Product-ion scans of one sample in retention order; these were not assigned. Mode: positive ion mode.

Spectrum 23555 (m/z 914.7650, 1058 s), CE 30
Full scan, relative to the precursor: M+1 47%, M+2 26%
strong (>30%): 250.0620 362.8265 667.5516 743.0748

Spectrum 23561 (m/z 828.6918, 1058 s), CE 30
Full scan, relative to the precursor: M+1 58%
strong (>30%): 184.0735 250.2529
medium (5-30%): 113.0599 126.9975 199.2277 238.2529 254.7796 630.6160

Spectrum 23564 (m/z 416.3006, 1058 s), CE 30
strong (>30%): 88.1119
medium (5-30%): 74.0966 102.1276 255.9993

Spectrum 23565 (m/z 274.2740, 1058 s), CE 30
strong (>30%): 274.2745
medium (5-30%): 98.7669 141.3150

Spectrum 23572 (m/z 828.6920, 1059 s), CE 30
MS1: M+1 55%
strong (>30%): 184.0731
medium (5-30%): 250.2528 251.2564
weak (<5%): 87.1177 172.0604 238.2516 631.6252 800.6571

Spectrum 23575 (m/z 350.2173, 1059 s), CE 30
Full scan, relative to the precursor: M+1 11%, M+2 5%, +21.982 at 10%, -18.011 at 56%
strong (>30%): 92.4130 109.6883 271.0205

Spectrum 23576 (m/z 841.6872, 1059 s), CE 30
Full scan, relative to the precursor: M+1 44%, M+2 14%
strong (>30%): 184.0743 274.5154 758.6821

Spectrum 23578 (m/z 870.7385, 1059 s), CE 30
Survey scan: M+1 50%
strong (>30%): 184.0736 201.0788 215.2817

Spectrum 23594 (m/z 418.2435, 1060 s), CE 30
strong (>30%): 88.1121 333.0438
medium (5-30%): 59.0605 90.9479

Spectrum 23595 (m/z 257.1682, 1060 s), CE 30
strong (>30%): 257.1692
medium (5-30%): 79.7248 89.0115 97.5541 101.5297 226.7106

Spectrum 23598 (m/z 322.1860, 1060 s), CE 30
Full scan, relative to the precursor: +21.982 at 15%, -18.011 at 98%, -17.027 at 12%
strong (>30%): 63.8082 152.6529 165.6892

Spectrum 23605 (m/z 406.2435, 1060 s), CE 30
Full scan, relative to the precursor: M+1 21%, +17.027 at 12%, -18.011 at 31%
strong (>30%): 88.1121
medium (5-30%): 67.5547 98.7554 104.7168 267.5757

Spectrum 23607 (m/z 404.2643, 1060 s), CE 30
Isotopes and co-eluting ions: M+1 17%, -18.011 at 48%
strong (>30%): 88.1119
medium (5-30%): 59.0603 70.9160 225.1209

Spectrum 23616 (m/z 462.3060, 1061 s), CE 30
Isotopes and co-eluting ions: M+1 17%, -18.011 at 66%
strong (>30%): 88.1119 102.1276

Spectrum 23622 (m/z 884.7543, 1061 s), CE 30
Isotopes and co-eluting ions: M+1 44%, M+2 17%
strong (>30%): 98.1333 102.1276 184.0751 758.1015
medium (5-30%): 243.1036 801.1754

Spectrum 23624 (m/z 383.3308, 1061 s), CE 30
strong (>30%): 383.3304
medium (5-30%): 87.0742 102.1278 119.9724 263.1576

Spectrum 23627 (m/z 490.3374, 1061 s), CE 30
strong (>30%): 88.1117
medium (5-30%): 59.0604 88.1058 148.0215

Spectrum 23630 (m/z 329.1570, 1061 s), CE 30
strong (>30%): 51.8659 61.2567 88.1118 96.4311 137.0556 187.1462 208.7459

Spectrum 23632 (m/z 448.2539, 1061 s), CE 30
strong (>30%): 88.1119
medium (5-30%): 59.0604 63.0376 97.0648

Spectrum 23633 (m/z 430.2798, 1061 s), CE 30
strong (>30%): 88.1118
medium (5-30%): 64.0425 102.1284 201.2159

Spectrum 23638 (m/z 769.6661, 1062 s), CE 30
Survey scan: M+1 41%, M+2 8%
strong (>30%): 164.0079 168.9605 184.0746 216.8032 245.0230 296.2544

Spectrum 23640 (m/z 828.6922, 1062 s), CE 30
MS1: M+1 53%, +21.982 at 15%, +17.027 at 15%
strong (>30%): 184.0730
medium (5-30%): 185.0763
weak (<5%): 88.1124 122.8699 124.9996 125.8455 139.0578 184.0521 209.0794 250.2522 251.2565 665.4775

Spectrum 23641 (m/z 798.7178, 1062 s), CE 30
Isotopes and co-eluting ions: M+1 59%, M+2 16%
strong (>30%): 88.1119 250.2524
medium (5-30%): 120.9650 155.0269 184.0736 381.3955 493.7374 528.6583 675.2000

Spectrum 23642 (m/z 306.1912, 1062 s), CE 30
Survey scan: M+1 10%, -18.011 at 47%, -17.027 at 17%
strong (>30%): 108.7322 110.2844 223.3439 281.3599

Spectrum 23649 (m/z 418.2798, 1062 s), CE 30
strong (>30%): 88.1118
medium (5-30%): 59.0603 74.0964 145.0915

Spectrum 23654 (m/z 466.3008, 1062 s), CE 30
strong (>30%): 88.1121 104.8803 108.2116 177.4165 177.4366 195.1376

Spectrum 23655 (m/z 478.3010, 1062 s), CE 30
strong (>30%): 88.1119
weak (<5%): 56.5410 58.6586 59.0603 136.0982

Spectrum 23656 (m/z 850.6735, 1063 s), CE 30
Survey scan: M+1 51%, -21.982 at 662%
strong (>30%): 850.6738
weak (<5%): 184.0734 192.8192 306.2463 318.2018 605.0027 838.4661

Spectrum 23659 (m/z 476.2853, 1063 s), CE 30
strong (>30%): 59.0602 88.1119 102.1273
medium (5-30%): 114.8708 345.3665

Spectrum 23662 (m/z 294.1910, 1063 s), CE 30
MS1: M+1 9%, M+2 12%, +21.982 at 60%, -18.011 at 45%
strong (>30%): 61.1286 62.1311 67.6327 86.6327 112.2924 245.9397 246.2335

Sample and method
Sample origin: Caenorhabditis elegans
MS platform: Thermo Orbitrap ID-X Tribrid
Genotype: osm-8(dr170) mutant
Medium: NGM plates with OP50, 51 mM NaCl
Time: day 1 adult
Material: whole worms (day 1 adults)
Method: positive mode lipidomics, C18
This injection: sample source: C.Elegans tissue
Study: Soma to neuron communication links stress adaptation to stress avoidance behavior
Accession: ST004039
